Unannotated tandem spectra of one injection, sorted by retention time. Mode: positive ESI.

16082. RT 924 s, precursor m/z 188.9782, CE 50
# ProductMz  rel. int. (%)
166.4420  98
103.1091  100
78.0535  94

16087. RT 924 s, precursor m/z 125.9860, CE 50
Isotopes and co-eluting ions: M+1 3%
# ProductMz  rel. int. (%)
84.9598  100
79.4026  44
56.6388  44
55.3448  41
53.4947  44
45.7427  42

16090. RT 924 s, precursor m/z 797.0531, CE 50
# ProductMz  rel. int. (%)
603.6572  60
265.2233  50
110.0713  100
94.0189  54

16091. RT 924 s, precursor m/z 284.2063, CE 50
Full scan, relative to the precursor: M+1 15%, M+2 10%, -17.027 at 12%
# ProductMz  rel. int. (%)
205.4350  77
196.7799  94
172.3157  89
160.4693  92
155.1287  100
96.1560  93
68.0388  81
56.1466  99
50.2690  76

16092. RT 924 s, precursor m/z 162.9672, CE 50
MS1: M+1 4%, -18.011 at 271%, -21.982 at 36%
# ProductMz  rel. int. (%)
121.4525  100
73.1646  95
42.7009  84

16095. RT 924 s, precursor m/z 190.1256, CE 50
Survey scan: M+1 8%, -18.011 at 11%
# ProductMz  rel. int. (%)
190.1274  100
124.9366  49
100.9400  57
100.0366  57
57.0701  76

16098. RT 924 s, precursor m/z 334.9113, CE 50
# ProductMz  rel. int. (%)
288.2435  100
223.4199  88
83.9205  90
82.5263  83
65.2511  77
61.3589  87

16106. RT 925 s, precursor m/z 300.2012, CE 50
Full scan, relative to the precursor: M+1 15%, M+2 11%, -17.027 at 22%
# ProductMz  rel. int. (%)
228.4176  100
142.6576  88
134.6430  97
92.4088  84
86.3483  89
78.5543  83
71.0328  75
65.8696  92
63.6080  91

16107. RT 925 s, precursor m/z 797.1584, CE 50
# ProductMz  rel. int. (%)
762.4402  53
732.9087  56
637.8081  54
348.6510  61
133.8613  53
110.0715  100

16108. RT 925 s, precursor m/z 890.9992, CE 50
# ProductMz  rel. int. (%)
120.0804  27
110.0711  100
93.0448  20

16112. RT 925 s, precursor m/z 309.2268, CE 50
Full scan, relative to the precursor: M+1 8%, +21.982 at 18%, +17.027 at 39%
# ProductMz  rel. int. (%)
173.4850  54
66.5760  51
59.8046  49
59.0492  100
52.5637  50

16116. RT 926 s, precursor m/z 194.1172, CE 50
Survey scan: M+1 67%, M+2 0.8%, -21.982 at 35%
# ProductMz  rel. int. (%)
194.1180  97
135.0441  100
107.0491  30
58.0652  36

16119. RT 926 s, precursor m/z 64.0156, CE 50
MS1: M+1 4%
# ProductMz  rel. int. (%)
42.3405  100

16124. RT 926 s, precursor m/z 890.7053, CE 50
# ProductMz  rel. int. (%)
567.2161  24
337.3918  21
129.1032  22
110.0715  100

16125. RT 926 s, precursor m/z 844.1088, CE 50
# ProductMz  rel. int. (%)
473.9379  49
396.6677  49
110.0712  100
91.0049  52
89.1177  56

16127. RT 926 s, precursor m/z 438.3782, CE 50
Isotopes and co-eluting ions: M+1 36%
# ProductMz  rel. int. (%)
392.1531  90
140.6786  79
73.7853  85
55.6425  100

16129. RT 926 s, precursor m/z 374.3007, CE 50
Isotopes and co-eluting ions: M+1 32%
# ProductMz  rel. int. (%)
302.4440  81
119.6120  94
86.5872  100
79.5846  89
68.9862  77

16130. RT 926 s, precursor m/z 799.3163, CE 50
# ProductMz  rel. int. (%)
196.7399  45
156.3731  43
110.0715  100
84.0808  59

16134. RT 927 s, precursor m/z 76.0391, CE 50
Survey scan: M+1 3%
# ProductMz  rel. int. (%)
76.0392  100
50.9091  44

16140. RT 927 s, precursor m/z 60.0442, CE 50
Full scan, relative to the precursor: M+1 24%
# ProductMz  rel. int. (%)
60.0443  100
43.0178  36
42.0338  3

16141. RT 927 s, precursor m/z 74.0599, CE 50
# ProductMz  rel. int. (%)
74.0600  7
46.0651  100

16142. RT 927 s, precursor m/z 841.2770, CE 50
# ProductMz  rel. int. (%)
610.8539  89
467.6859  100

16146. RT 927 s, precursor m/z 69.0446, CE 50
# ProductMz  rel. int. (%)
69.0447  100
56.9433  8

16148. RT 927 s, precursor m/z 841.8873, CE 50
# ProductMz  rel. int. (%)
305.4697  41
208.8910  43
175.1570  46
110.0717  100

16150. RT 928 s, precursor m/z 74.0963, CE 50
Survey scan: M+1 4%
# ProductMz  rel. int. (%)
74.0964  100
46.0651  10

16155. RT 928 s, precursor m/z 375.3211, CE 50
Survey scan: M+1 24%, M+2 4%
# ProductMz  rel. int. (%)
304.7171  84
74.5608  76
68.1305  86
64.4071  79
59.7493  100

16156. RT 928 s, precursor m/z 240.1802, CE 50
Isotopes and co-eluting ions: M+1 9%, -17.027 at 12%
# ProductMz  rel. int. (%)
130.9948  82
112.8676  100
58.3170  90
51.6418  86

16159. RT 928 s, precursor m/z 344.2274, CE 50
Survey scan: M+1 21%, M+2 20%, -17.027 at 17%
# ProductMz  rel. int. (%)
308.0743  100
107.5422  85
94.9632  86
59.0978  80
58.5598  84
55.9255  76

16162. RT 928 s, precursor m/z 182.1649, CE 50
# ProductMz  rel. int. (%)
165.9933  87
126.1076  100
91.1115  99
63.9301  91

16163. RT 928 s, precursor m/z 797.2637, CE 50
# ProductMz  rel. int. (%)
114.0684  37
110.0714  100
86.0965  44
84.0808  79

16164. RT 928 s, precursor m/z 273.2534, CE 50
# ProductMz  rel. int. (%)
167.0749  78
127.8519  81
89.2971  80
72.9631  84
62.3103  100

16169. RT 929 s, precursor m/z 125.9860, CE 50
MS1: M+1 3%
# ProductMz  rel. int. (%)
94.0027  54
91.0027  47
84.9597  100
64.0882  49
57.0243  49

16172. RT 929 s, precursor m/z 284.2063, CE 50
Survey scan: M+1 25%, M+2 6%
# ProductMz  rel. int. (%)
234.4057  100
169.3163  80
136.8008  82
134.7054  73
107.8524  77
62.8792  99

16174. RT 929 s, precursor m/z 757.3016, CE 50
# ProductMz  rel. int. (%)
127.2409  100
106.0326  93
83.2855  89

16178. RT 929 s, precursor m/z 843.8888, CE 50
# ProductMz  rel. int. (%)
220.9435  43
189.8259  41
129.1020  70
110.0719  100

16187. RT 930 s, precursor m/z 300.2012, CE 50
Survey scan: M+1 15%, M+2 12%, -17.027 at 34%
# ProductMz  rel. int. (%)
297.5520  91
274.3932  91
118.3948  87
109.1043  100
53.4906  73

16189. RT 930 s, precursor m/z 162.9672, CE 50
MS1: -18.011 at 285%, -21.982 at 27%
# ProductMz  rel. int. (%)
105.0094  100

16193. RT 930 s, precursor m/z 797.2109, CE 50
# ProductMz  rel. int. (%)
632.4830  53
120.0806  72
110.0714  81
86.0961  83
84.0809  100

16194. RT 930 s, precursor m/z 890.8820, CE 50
# ProductMz  rel. int. (%)
856.0651  100
535.1851  91

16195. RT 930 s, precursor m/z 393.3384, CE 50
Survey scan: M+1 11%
# ProductMz  rel. int. (%)
337.7085  33
322.2520  100
312.3524  28
251.1690  31

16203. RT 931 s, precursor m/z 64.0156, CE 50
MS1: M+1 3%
# ProductMz  rel. int. (%)
61.9474  83
59.2507  72
58.5084  83
58.0506  68
54.7482  72
52.4658  71
50.9679  74
50.9384  93
48.2745  78
48.1919  78
47.8985  73
47.5622  82
46.6723  100
46.1804  73
46.0318  76
44.5726  77
43.5793  77
42.0969  71
41.3277  86

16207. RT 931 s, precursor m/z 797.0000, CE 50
# ProductMz  rel. int. (%)
507.0224  60
259.2899  50
110.0710  100
84.0806  89

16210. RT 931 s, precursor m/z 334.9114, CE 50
# ProductMz  rel. int. (%)
232.8879  92
220.1528  100
82.6892  95

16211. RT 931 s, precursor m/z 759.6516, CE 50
# ProductMz  rel. int. (%)
730.5213  100
581.4772  87
575.7996  100
461.3283  91
217.2314  93

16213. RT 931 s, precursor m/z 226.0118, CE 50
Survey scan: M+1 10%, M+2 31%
# ProductMz  rel. int. (%)
107.4856  100
59.7771  98
52.7821  87

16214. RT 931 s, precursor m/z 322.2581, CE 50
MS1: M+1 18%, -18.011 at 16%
# ProductMz  rel. int. (%)
148.0006  79
137.4544  79
109.1414  81
96.6825  81
84.2864  100
68.1269  86
64.3165  80

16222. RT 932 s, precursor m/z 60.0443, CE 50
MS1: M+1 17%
# ProductMz  rel. int. (%)
60.0444  100
43.0178  34
42.0338  2

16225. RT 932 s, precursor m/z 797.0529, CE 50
# ProductMz  rel. int. (%)
223.8318  43
127.9713  40
110.0718  100
84.0810  58

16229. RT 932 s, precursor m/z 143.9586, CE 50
# ProductMz  rel. int. (%)
81.0711  55
72.0808  100
67.9085  59
42.9140  49

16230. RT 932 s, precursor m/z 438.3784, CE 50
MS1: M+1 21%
# ProductMz  rel. int. (%)
406.7583  90
215.7453  76
211.9575  100
188.6491  87
186.7512  83
173.4193  94
162.8503  83
106.3037  91
52.8905  86

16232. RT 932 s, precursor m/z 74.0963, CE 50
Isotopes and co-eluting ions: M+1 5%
# ProductMz  rel. int. (%)
74.0964  100
46.0651  11

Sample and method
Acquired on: Thermo Orbitrap Exploris 240
Run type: blank
Project: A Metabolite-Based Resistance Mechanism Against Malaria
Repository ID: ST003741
